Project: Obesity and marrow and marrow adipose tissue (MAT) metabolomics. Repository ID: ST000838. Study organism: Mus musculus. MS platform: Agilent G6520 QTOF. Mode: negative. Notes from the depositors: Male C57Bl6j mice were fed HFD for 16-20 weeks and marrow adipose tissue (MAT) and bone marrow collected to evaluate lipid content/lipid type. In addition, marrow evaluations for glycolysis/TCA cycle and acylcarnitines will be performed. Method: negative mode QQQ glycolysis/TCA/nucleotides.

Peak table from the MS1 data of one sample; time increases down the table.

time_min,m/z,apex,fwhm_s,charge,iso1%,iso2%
9.41,1056.592,1.0e3,21,-,-,-
9.42,942.645,2.1e3,62,-,-,-
9.42,748.721,1.2e3,40,-,-,-
9.42,813.678,1.2e3,14,-,-,-
9.42,825.720,1.2e3,30,-,-,-
9.42,1153.585,1.1e3,32,-,-,-
9.42,1072.606,1.1e3,43,-,-,-
9.44,768.714,2.9e3,101,-,-,-
9.44,149.048,2.5e3,11,-,-,-
9.44,1134.605,1.8e3,56,-,-,-
9.44,782.697,1.5e3,52,-,-,-
9.44,1030.634,1.5e3,48,-,-,-
9.44,777.716,1.4e3,40,-,-,-
9.44,941.648,1.3e3,54,-,-,-
9.44,889.648,1.3e3,21,-,-,-
9.44,1076.594,1.2e3,24,-,-,-
9.44,161.048,1.1e3,12,-,-,-
9.45,728.722,4.5e3,141,-,-,-
9.45,294.621,2.6e3,10,-,-,-
9.45,838.672,1.3e3,24,-,-,-
9.45,861.663,1.2e3,53,-,-,-
9.45,888.658,1.1e3,71,-,-,-
9.45,913.649,1.1e3,80,-,-,-
9.47,348.073,3.6e3,12,-,-,-
9.47,864.713,2.8e3,63,-,-,-
9.47,330.902,2.3e3,186,-,-,-
9.47,990.632,1.6e3,54,1,55,-
9.47,370.898,1.6e3,8,-,-,-
9.47,779.707,1.1e3,25,-,-,-
9.47,790.683,1.1e3,9,-,-,-
9.49,1052.599,1.5e3,47,-,-,-
9.49,1178.562,1.2e3,29,-,-,-
9.50,1108.582,1.2e3,28,-,-,-
9.50,916.672,1.1e3,52,-,-,-
9.52,988.655,1.7e3,55,-,-,-
9.52,994.639,1.3e3,16,-,-,-
9.52,844.652,1.1e3,16,-,-,-
9.52,964.657,1.1e3,10,-,-,-
9.54,832.686,1.4e3,59,-,-,-
9.54,966.647,1.4e3,6,-,-,-
9.54,472.780,1.2e3,47,-,-,-
9.54,1023.611,1.1e3,22,-,-,-
9.55,830.681,1.5e3,35,-,-,-
9.55,1047.615,1.5e3,50,-,-,-
9.55,1001.610,1.2e3,21,-,-,-
9.55,946.646,1.1e3,8,-,-,-
9.57,758.750,3.2e3,70,-,-,-
9.57,841.659,1.4e3,32,-,-,-
9.57,802.707,1.4e3,35,-,-,-
9.57,1105.584,1.2e3,32,-,-,-
9.57,948.628,1.2e3,32,-,-,-
9.57,886.649,1.2e3,8,-,-,-
9.57,817.680,1.2e3,9,-,-,-
9.57,1136.596,1.1e3,45,-,-,-
9.57,738.691,1.1e3,15,-,-,-
9.57,1040.619,1.1e3,7,-,-,-
9.57,329.990,1.1e3,39,-,-,-
9.57,931.680,1.1e3,45,-,-,-
9.57,923.634,1.1e3,6,-,-,-
9.57,731.706,1.0e3,13,-,-,-
9.59,580.818,1.4e3,8,-,-,-
9.59,808.690,1.1e3,25,-,-,-
9.60,354.863,3.4e3,150,-,-,-
9.60,498.903,2.4e3,10,-,-,-
9.60,227.204,2.0e3,201,-,-,-
9.60,286.062,1.3e3,11,-,-,-
9.60,1042.609,1.0e3,20,1,101,-
9.62,286.066,1.4e3,11,-,-,-
9.62,908.673,1.2e3,18,-,-,-
9.62,992.630,1.1e3,15,-,-,-
9.62,996.628,1.0e3,14,-,-,-
9.62,551.471,1.0e3,11,-,-,-
9.64,165.042,4.1e3,17,-,-,-
9.64,1096.593,1.2e3,24,-,-,-
9.64,1080.603,1.0e3,11,-,-,-
9.64,989.647,1.0e3,38,-,-,-
9.65,280.977,1.2e3,22,-,-,-
9.65,508.841,1.0e3,8,-,-,-
9.65,572.750,1.0e3,21,-,-,-
9.65,854.687,1.0e3,12,-,-,-
9.67,606.787,2.0e3,79,-,-,-
9.67,436.866,1.7e3,109,-,-,-
9.67,752.752,1.5e3,15,-,-,-
9.67,917.650,1.3e3,62,-,-,-
9.67,347.888,1.2e3,32,-,-,-
9.67,808.677,1.2e3,18,-,-,-
9.67,1014.626,1.1e3,30,-,-,-
9.67,143.027,1.0e3,22,-,-,-
9.67,744.737,1.0e3,28,-,-,-
9.69,738.675,1.1e3,7,-,-,-
9.69,802.694,1.1e3,14,-,-,-
9.69,976.624,1.0e3,33,-,-,-
9.70,818.713,1.9e3,33,-,-,-
9.70,932.652,1.7e3,79,-,-,-
9.70,970.663,1.7e3,42,-,-,-
9.70,580.826,1.5e3,5,-,-,-
9.70,896.656,1.1e3,24,-,-,-
9.70,859.684,1.0e3,41,-,-,-
9.70,359.014,1.0e3,4,-,-,-
9.70,257.049,1.0e3,21,-,-,-
9.72,320.972,1.5e3,35,-,-,-
9.72,540.918,1.4e3,16,-,-,-
9.72,850.697,1.0e3,11,-,-,-
9.74,452.815,3.5e3,167,-,-,-
9.74,812.686,1.5e3,58,-,-,-
9.74,1050.606,1.4e3,15,-,-,-
9.74,831.681,1.3e3,62,-,-,-
9.74,492.989,1.3e3,32,-,-,-
9.74,865.668,1.2e3,47,-,-,-
9.74,790.687,1.1e3,12,-,-,-
9.75,468.858,1.3e3,47,-,-,-
9.75,1038.612,1.3e3,58,-,-,-
9.75,514.802,1.2e3,22,-,-,-
9.77,162.962,3.8e3,85,-,-,-
9.77,494.825,1.4e3,71,-,-,-
9.77,950.619,1.3e3,57,-,-,-
9.77,241.219,1.2e3,69,-,-,-
9.77,807.684,1.2e3,51,-,-,-
9.77,946.656,1.1e3,15,-,-,-
9.77,1108.588,1.0e3,22,-,-,-
9.79,510.775,2.5e3,142,-,-,-
9.79,664.748,2.5e3,135,-,-,-
9.79,772.715,1.1e3,42,-,-,-
9.79,512.774,1.1e3,28,-,-,-
9.79,719.747,1.1e3,41,-,-,-
9.79,96.923,1.1e3,52,-,-,-
9.79,684.715,1.0e3,20,-,-,-
9.79,1053.590,1.0e3,25,-,-,-
9.80,195.084,2.3e3,14,-,-,-
9.80,278.730,1.9e3,19,-,-,-
9.80,522.873,1.7e3,28,-,-,-
9.80,492.908,1.6e3,20,-,-,-
9.80,672.746,1.6e3,63,-,-,-
9.80,753.724,1.2e3,21,1,73,-
9.80,359.011,1.2e3,6,-,-,-
9.80,757.703,1.1e3,36,-,-,-
9.80,885.673,1.1e3,26,-,-,-
9.80,848.654,1.1e3,23,-,-,-
9.82,282.895,1.3e3,70,-,-,-
9.82,936.655,1.1e3,21,-,-,-
9.82,301.053,1.1e3,45,-,-,-
9.82,870.658,1.0e3,12,-,-,-
9.84,579.446,3.0e3,12,1,46,-
9.84,844.644,1.3e3,21,1,56,-
9.84,322.889,1.2e3,61,-,-,-
9.85,278.228,4.5e3,23,-,-,-
9.85,460.824,2.8e3,75,-,-,-
9.85,394.856,2.8e3,96,-,-,-
9.85,811.683,1.4e3,24,-,-,-
9.85,1050.602,1.2e3,19,-,-,-
9.85,817.678,1.2e3,17,-,-,-
9.85,346.930,1.2e3,38,-,-,-
9.85,825.713,1.1e3,9,-,-,-
9.85,1036.648,1.0e3,30,-,-,-
9.85,362.899,1.0e3,43,-,-,-
9.85,1186.558,1.0e3,60,-,-,-
9.87,518.787,4.0e3,158,-,-,-
9.87,622.759,3.8e3,168,-,-,-
9.87,574.752,3.0e3,171,-,-,-
9.87,255.110,1.4e3,51,-,-,-
9.87,740.676,1.4e3,67,-,-,-
9.87,838.676,1.3e3,11,-,-,-
9.89,268.927,3.5e3,86,-,-,-
9.89,558.782,2.6e3,129,-,-,-
9.89,131.084,1.9e3,40,-,-,-
9.89,838.664,1.5e3,27,-,-,-
9.89,759.698,1.3e3,44,-,-,-
9.89,726.726,1.2e3,37,-,-,-
9.89,802.704,1.1e3,24,-,-,-
9.89,1042.607,1.1e3,15,-,-,-
9.89,886.654,1.1e3,15,-,-,-
9.89,889.655,1.1e3,42,-,-,-
9.89,1100.588,1.1e3,13,1,72,-
9.90,288.891,3.7e3,109,-,-,-
9.90,566.784,2.5e3,75,-,-,-
9.90,540.911,1.3e3,10,-,-,-
9.90,1156.554,1.2e3,11,-,-,-
9.90,812.677,1.1e3,10,-,-,-
9.90,1056.587,1.0e3,21,-,-,-
9.92,680.718,2.4e3,114,-,-,-
9.92,476.864,1.2e3,10,-,-,-
9.92,790.674,1.1e3,10,-,-,-
9.92,954.621,1.0e3,5,-,-,-
9.92,556.938,1.0e3,14,-,-,-
9.92,399.004,1.0e3,26,-,-,-
9.94,233.059,1.4e3,66,-,-,-
9.94,522.867,1.3e3,31,-,-,-
9.94,870.649,1.1e3,41,1,65,-
9.94,732.700,1.1e3,38,-,-,-
9.94,777.713,1.1e3,39,-,-,-
9.94,119.033,1.0e3,9,-,-,-
9.95,624.754,2.6e3,140,-,-,-
9.95,616.744,2.1e3,56,-,-,-
9.95,370.898,1.6e3,4,-,-,-
9.95,632.709,1.5e3,81,-,-,-
9.95,937.651,1.2e3,54,-,-,-
9.95,780.684,1.1e3,9,-,-,-
9.97,412.822,4.0e3,177,-,-,-
9.97,231.065,2.8e3,65,-,-,-
9.97,712.751,2.4e3,141,-,-,-
